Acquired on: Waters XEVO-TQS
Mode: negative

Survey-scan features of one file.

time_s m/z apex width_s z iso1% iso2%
113 223.877 1.3e7 34 - - -
145 223.621 1.1e7 21 - - -
148 197.756 2.6e7 13 - - -
148 195.644 2.4e7 13 - - -
148 197.500 2.2e7 13 - - -
148 197.564 2.2e7 13 - - -
148 195.964 2.2e7 13 - - -
148 195.452 2.1e7 13 - - -
148 197.372 1.9e7 13 - - -
148 199.805 1.8e7 13 - - -
148 195.388 1.7e7 13 - - -
148 196.028 1.7e7 13 - - -
148 199.677 1.6e7 13 - - -
148 195.324 1.6e7 13 - - -
148 199.549 1.6e7 13 - - -
148 199.741 1.5e7 13 - - -
148 199.485 1.5e7 13 - - -
148 197.308 1.4e7 13 - - -
148 198.141 1.4e7 16 - - -
148 199.997 1.3e7 11 - - -
150 197.885 2.9e7 13 - - -
150 197.949 2.6e7 13 - - -
150 197.821 2.5e7 13 - - -
150 197.692 2.3e7 13 - - -
150 195.708 2.3e7 13 - - -
150 197.628 2.3e7 13 - - -
150 195.836 2.2e7 13 - - -
150 195.580 2.1e7 13 - - -
150 195.772 2.0e7 13 - - -
150 198.013 2.0e7 13 - - -
150 195.900 1.9e7 13 - - -
150 255.310 1.9e7 50 - - -
150 195.516 1.8e7 13 - - -
150 197.436 1.7e7 13 - - -
150 198.077 1.6e7 13 - - -
150 196.092 1.4e7 11 - - -
150 255.502 1.4e7 53 - - -
150 199.869 1.3e7 13 - - -
150 124.131 1.2e7 53 - - -
150 199.933 1.2e7 13 - - -
150 199.613 1.1e7 13 - - -
153 123.875 1.8e7 55 - - -
153 255.438 1.6e7 90 - - -
153 123.811 1.5e7 55 - - -
153 124.067 1.4e7 55 - - -
153 123.619 1.3e7 53 - - -
156 123.747 1.5e7 53 - - -
156 123.939 1.4e7 53 - - -
156 124.003 1.3e7 55 - - -
156 123.683 1.3e7 55 - - -
156 125.860 1.2e7 58 - - -
156 123.491 1.1e7 50 - - -
156 223.813 1.1e7 21 - - -
158 283.030 2.2e7 95 - - -
158 140.969 1.4e7 53 - - -
158 125.924 1.1e7 55 - - -
158 126.116 1.1e7 55 - - -
161 125.988 1.4e7 55 - - -
169 140.905 1.5e7 53 - - -
171 178.870 1.1e7 95 - - -
174 140.841 1.3e7 53 - - -
174 141.225 1.2e7 53 - - -
179 217.091 1.5e7 47 - - -
179 216.707 1.3e7 42 - - -
179 212.865 1.3e7 45 - - -
179 141.097 1.2e7 53 - - -
179 212.673 1.2e7 50 - - -
182 212.801 1.4e7 45 - - -
182 216.771 1.3e7 42 - - -
182 214.466 1.2e7 34 - - -
182 212.929 1.1e7 50 - - -
184 214.850 1.8e7 45 - - -
184 214.978 1.7e7 40 - - -
184 217.027 1.4e7 47 - - -
184 214.658 1.4e7 47 - - -
184 215.042 1.4e7 37 - - -
184 216.578 1.3e7 37 - - -
184 212.737 1.2e7 53 - - -
184 212.481 1.2e7 42 - - -
187 216.963 1.6e7 47 - - -
187 141.161 1.4e7 50 - - -
187 140.649 1.3e7 50 - - -
190 214.786 1.7e7 47 - - -
190 214.914 1.6e7 45 - - -
190 214.722 1.6e7 45 - - -
190 214.594 1.6e7 42 - - -
190 216.899 1.4e7 50 - - -
190 216.835 1.4e7 50 - - -
190 212.993 1.4e7 29 - - -
190 217.155 1.4e7 37 - - -
190 216.642 1.3e7 53 - - -
190 214.530 1.2e7 47 - - -
190 212.609 1.1e7 45 - - -
190 215.106 1.1e7 50 - - -
195 127.909 1.1e7 8 - - -
200 283.286 2.1e7 95 - - -
200 283.222 2.0e7 47 - - -
200 254.926 1.9e7 92 - - -
200 282.838 1.8e7 97 - - -
200 282.774 1.8e7 47 - - -
200 282.710 1.6e7 40 - - -
200 254.734 1.4e7 90 - - -
200 283.542 1.4e7 45 - - -
200 282.646 1.1e7 40 - - -
203 283.158 2.5e7 45 - - -
203 283.094 2.2e7 95 - - -
203 282.966 2.2e7 90 - - -
203 254.862 2.1e7 37 - - -
203 283.350 1.9e7 45 - - -
203 255.246 1.9e7 87 - - -
203 255.054 1.9e7 90 - - -
203 254.798 1.9e7 92 - - -
203 255.182 1.9e7 95 - - -
203 283.478 1.7e7 40 - - -
206 255.118 1.9e7 40 - - -
206 255.374 1.6e7 42 - - -
206 164.658 1.4e7 16 - - -
206 164.978 1.4e7 18 - - -
208 254.990 1.9e7 95 - - -
208 282.902 1.9e7 92 - - -
208 164.786 1.9e7 13 - - -
208 164.850 1.8e7 16 - - -
208 164.914 1.7e7 16 - - -
208 165.106 1.7e7 16 - - -
208 165.170 1.5e7 16 - - -
208 165.042 1.4e7 16 - - -
208 164.722 1.3e7 16 - - -
208 164.593 1.3e7 16 - - -
208 165.234 1.2e7 16 - - -
208 164.529 1.2e7 13 - - -
211 283.414 1.9e7 90 - - -
237 214.594 1.6e7 55 - - -
237 206.143 1.2e7 45 - - -
242 156.975 3.8e7 16 - - -
242 156.847 3.0e7 11 - - -
248 217.091 1.8e7 47 - - -
248 204.159 1.2e7 53 - - -
248 217.283 1.1e7 37 - - -
250 203.774 2.3e7 45 - - -
250 205.951 2.3e7 26 - - -
250 217.027 2.2e7 47 - - -
250 204.030 2.1e7 47 - - -
250 203.646 2.1e7 47 - - -
250 203.838 2.1e7 47 - - -
250 216.642 2.0e7 50 - - -
250 212.801 1.9e7 24 - - -
250 216.899 1.9e7 45 - - -
250 203.454 1.8e7 45 - - -
250 212.929 1.7e7 42 - - -
250 204.095 1.7e7 47 - - -
250 205.567 1.6e7 45 - - -
250 214.530 1.5e7 47 - - -
250 205.503 1.5e7 42 - - -
250 212.993 1.4e7 40 - - -
250 214.466 1.3e7 45 - - -
250 212.481 1.1e7 45 - - -
253 203.902 2.0e7 47 - - -
253 214.786 1.8e7 50 - - -
253 205.375 1.1e7 45 - - -
256 205.695 1.9e7 45 - - -
256 216.707 1.8e7 47 - - -
256 212.865 1.8e7 24 - - -
256 214.658 1.7e7 47 - - -
256 216.578 1.6e7 29 - - -
256 212.737 1.5e7 26 - - -
256 215.042 1.5e7 26 - - -
256 212.673 1.5e7 29 - - -
256 212.609 1.4e7 47 - - -
256 213.057 1.2e7 24 - - -
258 203.710 2.4e7 47 - - -
258 205.887 2.1e7 45 - - -
258 205.759 2.0e7 45 - - -
258 203.582 2.0e7 47 - - -
258 203.966 2.0e7 53 - - -
258 205.823 2.0e7 45 - - -
258 206.015 1.9e7 42 - - -
258 203.518 1.8e7 45 - - -
258 205.631 1.8e7 45 - - -
258 214.978 1.7e7 26 - - -
258 203.390 1.7e7 45 - - -
258 206.079 1.5e7 45 - - -
258 216.514 1.3e7 37 - - -
258 205.439 1.3e7 42 - - -
261 214.722 1.7e7 45 - - -
261 214.402 1.1e7 45 - - -
264 216.771 2.1e7 53 - - -
264 214.850 1.6e7 45 - - -
266 216.963 2.1e7 42 - - -
266 216.835 2.0e7 47 - - -
274 386.288 8.4e7 8 - - -
274 223.108 4.6e7 11 - - -
274 222.724 3.7e7 11 - - -
274 305.692 2.0e7 8 - - -
274 306.012 1.8e7 11 - - -
274 305.756 1.7e7 16 - - -
274 223.365 1.6e7 13 - - -
277 387.120 1.3e8 11 - - -
277 387.056 1.3e8 11 - - -
277 386.992 1.3e8 11 - - -
277 386.928 1.3e8 11 - - -
277 386.864 1.3e8 11 - - -
277 386.800 1.3e8 11 - - -
277 386.736 1.3e8 11 - - -
277 386.672 1.3e8 11 - - -
277 386.608 1.3e8 11 - - -
277 386.544 1.3e8 11 - - -
277 386.480 1.3e8 11 - - -
277 386.416 1.3e8 11 - - -
277 141.225 1.3e8 13 - - -
277 141.161 1.3e8 16 - - -
277 141.097 1.3e8 16 - - -
277 387.184 1.3e8 11 - - -
277 387.248 1.3e8 11 - - -
277 304.988 1.3e8 11 - - -
277 141.033 1.3e8 16 - - -
277 550.800 1.3e8 11 - - -
277 305.180 1.3e8 11 - - -
277 305.116 1.3e8 11 - - -
277 305.052 1.3e8 11 - - -
277 304.540 1.3e8 11 - - -
277 304.604 1.3e8 11 - - -
277 304.668 1.3e8 11 - - -
277 304.732 1.3e8 11 - - -
277 304.796 1.3e8 11 - - -
277 304.860 1.3e8 11 - - -
277 550.480 1.3e8 11 - - -
277 550.672 1.3e8 11 - - -
277 304.924 1.3e8 11 - - -
277 550.928 1.3e8 11 - - -
277 140.905 1.3e8 16 - - -
277 140.841 1.3e8 16 - - -
277 140.777 1.3e8 16 - - -
277 140.713 1.3e8 13 - - -
277 140.649 1.3e8 13 - - -
277 140.969 1.3e8 16 - - -
277 387.312 1.3e8 11 - - -
277 468.993 1.3e8 11 - - -
277 468.929 1.3e8 11 - - -
277 468.865 1.3e8 11 - - -
277 468.801 1.3e8 11 - - -
277 468.737 1.3e8 11 - - -
277 468.673 1.3e8 11 - - -
277 468.609 1.3e8 11 - - -
277 468.481 1.3e8 11 - - -
277 468.417 1.3e8 11 - - -
277 469.057 1.3e8 11 - - -
277 468.353 1.3e8 11 - - -
277 468.545 1.3e8 11 - - -
277 469.121 1.3e8 11 - - -
277 469.185 1.3e8 11 - - -
277 469.249 1.3e8 11 - - -
277 305.244 1.3e8 11 - - -
277 386.352 1.3e8 11 - - -
277 469.313 1.3e8 11 - - -
277 304.476 1.3e8 11 - - -
277 140.585 1.3e8 11 - - -
277 141.289 1.2e8 11 - - -
277 387.376 1.2e8 11 - - -
277 304.412 1.1e8 11 - - -
277 140.521 1.1e8 11 - - -
277 305.308 1.1e8 11 - - -
277 468.289 1.0e8 11 - - -
277 469.377 9.9e7 11 - - -
277 387.440 8.5e7 11 - - -
277 141.353 7.7e7 11 - - -
277 305.372 7.3e7 11 - - -
277 140.457 6.6e7 11 - - -
277 304.348 6.3e7 11 - - -
277 387.504 6.0e7 11 - - -
277 469.505 5.6e7 11 - - -
277 222.916 5.2e7 11 - - -
277 469.569 4.8e7 11 - - -
277 222.788 4.7e7 11 - - -
277 387.568 4.6e7 11 - - -
277 387.632 4.5e7 8 - - -
277 387.760 4.5e7 11 - - -
277 222.980 4.5e7 11 - - -
277 223.044 4.5e7 11 - - -
277 222.852 4.4e7 11 - - -
277 387.888 4.4e7 11 - - -
277 305.436 4.3e7 11 - - -
277 223.172 4.0e7 11 - - -
277 388.080 3.9e7 11 - - -
277 387.696 3.9e7 11 - - -
277 388.208 3.7e7 8 - - -
277 223.237 3.6e7 11 - - -
277 141.417 3.5e7 11 - - -
277 222.660 3.3e7 11 - - -
277 305.500 3.0e7 11 - - -
277 222.596 2.9e7 11 - - -
277 223.301 2.9e7 11 - - -
277 140.393 2.8e7 11 - - -
277 222.532 2.4e7 11 - - -
277 305.948 2.1e7 11 - - -
277 305.884 2.0e7 8 - - -
277 305.564 2.0e7 11 - - -
277 222.468 1.8e7 11 - - -
277 306.140 1.8e7 11 - - -
277 306.204 1.8e7 11 - - -
277 305.628 1.8e7 11 - - -
277 306.076 1.7e7 11 - - -
277 305.820 1.7e7 11 - - -
277 141.994 1.3e7 11 - - -
277 142.058 1.2e7 13 - - -
277 142.122 1.2e7 11 - - -
277 141.930 1.1e7 11 - - -
277 141.738 1.1e7 11 - - -
277 141.802 1.1e7 11 - - -
277 306.268 1.1e7 11 - - -
290 203.838 1.9e7 179 - - -
290 205.759 1.8e7 145 - - -
290 205.887 1.8e7 145 - - -
290 206.015 1.5e7 129 - - -
290 206.079 1.3e7 148 - - -
290 205.439 1.2e7 148 - - -
293 203.966 2.0e7 155 - - -
293 205.823 1.7e7 184 - - -
293 203.454 1.4e7 132 - - -
293 205.503 1.2e7 145 - - -
295 203.710 1.8e7 140 - - -
295 203.646 1.7e7 192 - - -
298 203.774 1.9e7 195 - - -
300 203.902 2.0e7 171 - - -
300 204.095 1.4e7 155 - - -
303 203.582 1.5e7 145 - - -
303 214.594 1.2e7 50 - - -
308 203.518 1.7e7 137 - - -
308 205.631 1.6e7 119 - - -
308 204.030 1.6e7 174 - - -
308 205.695 1.6e7 116 - - -
311 216.835 2.3e7 103 - - -
311 216.450 1.2e7 79 - - -
314 205.951 1.5e7 124 - - -
314 216.578 1.4e7 126 - - -
316 244.875 1.3e7 11 - - -
316 244.747 1.3e7 11 - - -
316 244.939 1.2e7 11 - - -
316 245.067 1.2e7 11 - - -
316 203.390 1.2e7 116 - - -
316 245.195 1.2e7 11 - - -
316 245.003 1.2e7 11 - - -
316 244.683 1.1e7 11 - - -
319 217.283 1.1e7 111 - - -
329 217.155 1.7e7 111 - - -
332 216.707 2.0e7 116 - - -
343 217.219 1.5e7 100 - - -
348 216.771 1.9e7 113 - - -
348 216.963 1.9e7 121 - - -
348 340.965 1.6e7 11 - - -
348 341.157 1.4e7 11 - - -
348 340.901 1.2e7 11 - - -
348 340.773 1.1e7 11 - - -
348 341.221 1.1e7 11 - - -
348 341.093 1.1e7 11 - - -
348 340.837 1.1e7 11 - - -
350 205.567 1.2e7 148 - - -
350 340.581 1.1e7 11 - - -
398 213.570 5.6e7 11 - - -
398 214.402 3.1e7 16 - - -
401 214.018 1.1e8 11 - - -
401 214.146 1.1e8 11 - - -
401 213.954 1.1e8 11 - - -
401 213.890 1.1e8 11 - - -
401 214.082 1.1e8 11 - - -
401 214.210 1.0e8 11 - - -
401 213.826 9.8e7 11 - - -
401 213.762 9.7e7 11 - - -
401 213.698 9.4e7 11 - - -
401 214.274 8.4e7 11 - - -
401 213.634 8.4e7 11 - - -
401 214.338 5.6e7 11 - - -
401 213.506 5.0e7 8 - - -
401 213.441 2.3e7 11 - - -
401 214.466 2.0e7 16 - - -
401 214.530 1.5e7 16 - - -
401 214.786 1.5e7 37 - - -
401 214.850 1.4e7 45 - - -
401 214.914 1.3e7 16 - - -
401 214.978 1.3e7 18 - - -
401 215.106 1.3e7 13 - - -
401 215.042 1.3e7 24 - - -
401 215.234 1.2e7 11 - - -
411 117.025 1.8e7 18 - - -
411 116.961 1.7e7 37 - - -
411 116.833 1.7e7 45 - - -
411 116.704 1.6e7 16 - - -
411 116.640 1.4e7 32 - - -
427 117.089 2.2e7 37 - - -
427 116.897 2.1e7 13 - - -
427 116.769 2.1e7 34 - - -
427 117.153 2.1e7 29 - - -
427 117.217 2.0e7 11 - - -
427 117.281 1.5e7 11 - - -
427 116.576 1.4e7 29 - - -
443 132.838 1.0e8 13 - - -
443 132.774 9.2e7 13 - - -
443 133.287 6.8e7 13 - - -
443 115.168 2.2e7 190 - - -
443 133.415 1.8e7 13 - - -
443 115.232 1.6e7 190 - - -
